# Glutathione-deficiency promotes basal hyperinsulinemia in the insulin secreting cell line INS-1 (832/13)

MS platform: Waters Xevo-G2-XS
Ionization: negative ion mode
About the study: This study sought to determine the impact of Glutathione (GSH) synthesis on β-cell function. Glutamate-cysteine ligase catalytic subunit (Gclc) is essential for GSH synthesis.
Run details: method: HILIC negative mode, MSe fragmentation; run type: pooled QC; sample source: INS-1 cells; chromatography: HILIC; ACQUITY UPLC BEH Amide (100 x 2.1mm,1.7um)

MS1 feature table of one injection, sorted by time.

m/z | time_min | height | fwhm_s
122.071 | 2.35 | 5.1e3 | 7
310.138 | 2.35 | 4.1e3 | 15
323.220 | 2.35 | 3.9e3 | 11
197.093 | 2.35 | 3.9e3 | 10
143.070 | 2.35 | 3.9e3 | 11
268.128 | 2.35 | 3.7e3 | 8
323.088 | 2.35 | 3.5e3 | 9
517.259 | 2.35 | 2.6e3 | 9
371.104 | 2.35 | 2.5e3 | 8
333.199 | 2.35 | 2.5e3 | 10
686.477 | 2.36 | 5.0e4 | 5
662.477 | 2.36 | 3.7e4 | 6
676.491 | 2.36 | 1.5e4 | 6
554.287 | 2.36 | 1.5e4 | 11
235.074 | 2.36 | 6.2e3 | 11
916.576 | 2.36 | 2.9e3 | 7
430.165 | 2.36 | 2.8e3 | 7
905.564 | 2.36 | 2.8e3 | 10
532.292 | 2.36 | 2.6e3 | 9
502.289 | 2.36 | 2.4e3 | 12
660.462 | 2.38 | 1.2e4 | 9
530.288 | 2.38 | 1.1e4 | 13
478.294 | 2.38 | 6.6e3 | 14
305.080 | 2.38 | 4.4e3 | 9
310.143 | 2.38 | 4.0e3 | 39
137.033 | 2.38 | 3.4e3 | 21
295.131 | 2.38 | 3.3e3 | 69
457.237 | 2.38 | 3.3e3 | 17
189.007 | 2.38 | 3.2e3 | 12
435.251 | 2.38 | 3.1e3 | 8
425.121 | 2.38 | 3.1e3 | 14
385.208 | 2.38 | 2.9e3 | 7
399.277 | 2.38 | 2.8e3 | 12
901.542 | 2.40 | 9.8e3 | 4
902.556 | 2.40 | 9.1e3 | 10
292.891 | 2.40 | 4.1e3 | 17
883.547 | 2.40 | 3.3e3 | 6
172.957 | 2.42 | 7.4e4 | 16
126.001 | 2.42 | 5.4e4 | 6
217.001 | 2.42 | 3.5e4 | 8
119.015 | 2.42 | 2.5e4 | 33
169.990 | 2.42 | 1.8e4 | 5
256.958 | 2.42 | 1.8e4 | 10
178.982 | 2.42 | 1.1e4 | 19
251.994 | 2.42 | 9.9e3 | 4
191.973 | 2.42 | 9.9e3 | 6
214.913 | 2.42 | 9.6e3 | 15
506.288 | 2.42 | 8.0e3 | 9
237.990 | 2.42 | 7.5e3 | 9
927.569 | 2.42 | 6.1e3 | 5
174.954 | 2.42 | 5.9e3 | 17
127.000 | 2.42 | 5.7e3 | 10
242.104 | 2.42 | 5.6e3 | 7
903.552 | 2.42 | 4.8e3 | 9
215.072 | 2.42 | 4.5e3 | 11
96.976 | 2.42 | 3.8e3 | 7
335.166 | 2.42 | 3.8e3 | 4
366.168 | 2.42 | 2.5e3 | 21
316.926 | 2.42 | 2.5e3 | 6
158.895 | 2.42 | 2.4e3 | 15
196.993 | 2.43 | 4.0e4 | 17
232.925 | 2.43 | 3.9e4 | 17
76.969 | 2.43 | 3.7e4 | 18
187.009 | 2.43 | 1.7e4 | 44
173.957 | 2.43 | 7.0e3 | 17
221.031 | 2.43 | 6.3e3 | 16
156.944 | 2.43 | 5.4e3 | 16
233.923 | 2.43 | 5.3e3 | 13
234.923 | 2.43 | 5.0e3 | 15
141.016 | 2.45 | 1.8e4 | 18
329.190 | 2.45 | 1.6e4 | 7
176.973 | 2.45 | 1.1e4 | 16
314.926 | 2.45 | 6.8e3 | 14
159.013 | 2.45 | 6.0e3 | 7
874.533 | 2.45 | 5.1e3 | 11
452.278 | 2.45 | 4.6e3 | 13
300.911 | 2.45 | 2.8e3 | 11
255.948 | 2.45 | 2.8e3 | 9
177.972 | 2.45 | 2.6e3 | 13
358.947 | 2.45 | 2.5e3 | 9
212.223 | 2.47 | 4.5e4 | 95
236.993 | 2.47 | 3.5e4 | 10
401.301 | 2.47 | 3.5e4 | 6
387.287 | 2.47 | 1.6e4 | 6
194.048 | 2.47 | 1.1e4 | 10
254.950 | 2.47 | 1.0e4 | 16
212.339 | 2.47 | 1.0e4 | 18
222.977 | 2.47 | 8.1e3 | 13
189.033 | 2.47 | 5.7e3 | 5
261.028 | 2.47 | 5.6e3 | 17
338.961 | 2.47 | 3.4e3 | 13
432.310 | 2.47 | 3.3e3 | 6
379.256 | 2.47 | 2.6e3 | 4
404.275 | 2.47 | 2.6e3 | 4
240.936 | 2.47 | 2.5e3 | 8
137.986 | 2.48 | 3.2e4 | 17
202.026 | 2.48 | 1.4e4 | 47
203.024 | 2.48 | 1.2e4 | 24
377.259 | 2.48 | 8.1e3 | 9
561.356 | 2.48 | 5.1e3 | 8
